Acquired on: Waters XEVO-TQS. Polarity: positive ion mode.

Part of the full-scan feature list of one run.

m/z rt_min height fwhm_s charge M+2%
515.573 15.26 5.9e6 17 - -
427.758 15.27 5.4e6 15 - -
325.222 15.27 5.0e6 31 - -
472.882 15.27 4.8e6 13 - -
209.181 15.29 7.9e6 57 - -
537.015 15.29 7.0e6 102 - -
110.869 15.29 5.6e6 18 - -
153.176 15.29 5.1e6 14 - -
110.805 15.31 5.7e6 12 - -
80.786 15.31 5.3e6 10 - -
540.791 15.31 4.7e6 17 - -
354.792 15.32 7.3e6 74 - -
374.570 15.32 7.2e6 74 - -
473.330 15.32 4.5e6 10 - -
209.053 15.34 7.6e6 57 - -
355.240 15.34 7.0e6 80 - -
213.661 15.34 6.3e6 23 - -
267.873 15.34 5.8e6 14 - -
285.475 15.34 5.6e6 19 - -
325.350 15.34 5.1e6 10 - -
319.142 15.34 5.0e6 5 - -
208.669 15.34 4.8e6 11 - -
278.434 15.34 4.5e6 12 - -
395.244 15.36 5.9e6 16 - -
325.094 15.36 5.3e6 7 - -
407.213 15.37 5.1e6 9 - -
177.178 15.39 5.9e6 33 - -
268.193 15.39 4.9e6 13 - -
80.722 15.39 4.5e6 9 - -
540.727 15.41 5.3e6 24 - -
428.078 15.41 5.0e6 9 - -
152.792 15.41 5.0e6 13 - -
366.825 15.41 4.9e6 9 - -
554.360 15.41 4.5e6 8 - -
355.112 15.42 7.7e6 91 - -
354.920 15.42 7.3e6 98 - -
473.138 15.42 7.0e6 12 - -
227.038 15.42 6.0e6 15 - -
120.598 15.44 5.7e6 21 - -
496.180 15.44 5.1e6 24 - -
367.081 15.46 5.6e6 16 - -
208.669 15.46 4.4e6 4 - -
496.308 15.47 6.1e6 10 - -
133.271 15.47 6.0e6 32 - -
427.630 15.47 5.7e6 23 - -
318.950 15.47 4.9e6 13 - -
313.573 15.47 4.5e6 14 - -
88.595 15.49 6.5e6 7 - -
120.854 15.51 7.8e6 62 - -
354.728 15.51 6.3e6 63 - -
82.963 15.51 5.9e6 12 - -
404.652 15.52 8.0e6 46 - -
208.797 15.52 6.3e6 47 - -
111.189 15.52 6.1e6 36 - -
227.102 15.52 6.0e6 20 - -
226.910 15.52 5.5e6 13 - -
404.908 15.54 9.3e6 42 - -
271.266 15.54 8.2e6 42 - -
152.920 15.54 5.8e6 9 - -
427.758 15.54 5.7e6 7 - -
110.869 15.54 5.7e6 10 - -
495.988 15.54 5.6e6 15 - -
270.882 15.56 1.0e7 37 - -
195.164 15.56 6.8e6 7 - -
89.235 15.56 5.2e6 10 - -
374.954 15.56 5.0e6 21 - -
324.902 15.56 5.0e6 5 - -
428.142 15.56 4.9e6 14 - -
449.008 15.56 4.8e6 12 - -
177.050 15.56 4.7e6 9 - -
270.690 15.57 7.4e6 46 - -
355.048 15.57 7.2e6 115 - -
383.211 15.57 6.3e6 10 - -
428.078 15.57 4.9e6 8 - -
335.207 15.57 4.5e6 8 - -
120.662 15.59 7.1e6 40 - -
405.420 15.59 6.7e6 30 - -
285.475 15.59 5.6e6 11 - -
226.974 15.59 5.6e6 20 - -
90.515 15.59 5.0e6 21 - -
147.096 15.59 4.9e6 11 - -
563.385 15.61 6.5e6 25 - -
427.886 15.61 4.8e6 9 - -
271.138 15.62 9.3e6 42 - -
121.046 15.62 7.9e6 47 - -
405.356 15.62 7.7e6 40 - -
404.588 15.62 6.6e6 16 - -
383.147 15.62 5.8e6 12 - -
121.238 15.62 5.7e6 16 - -
404.972 15.64 1.0e7 38 - -
405.100 15.64 9.9e6 44 - -
325.222 15.64 7.2e6 18 - -
270.562 15.64 6.8e6 34 - -
537.015 15.64 5.9e6 6 - -
146.904 15.64 5.6e6 13 - -
382.891 15.64 5.5e6 8 - -
407.149 15.64 5.5e6 16 - -
271.010 15.66 1.0e7 37 - -
270.754 15.66 9.5e6 41 - -
270.818 15.66 9.0e6 37 - -
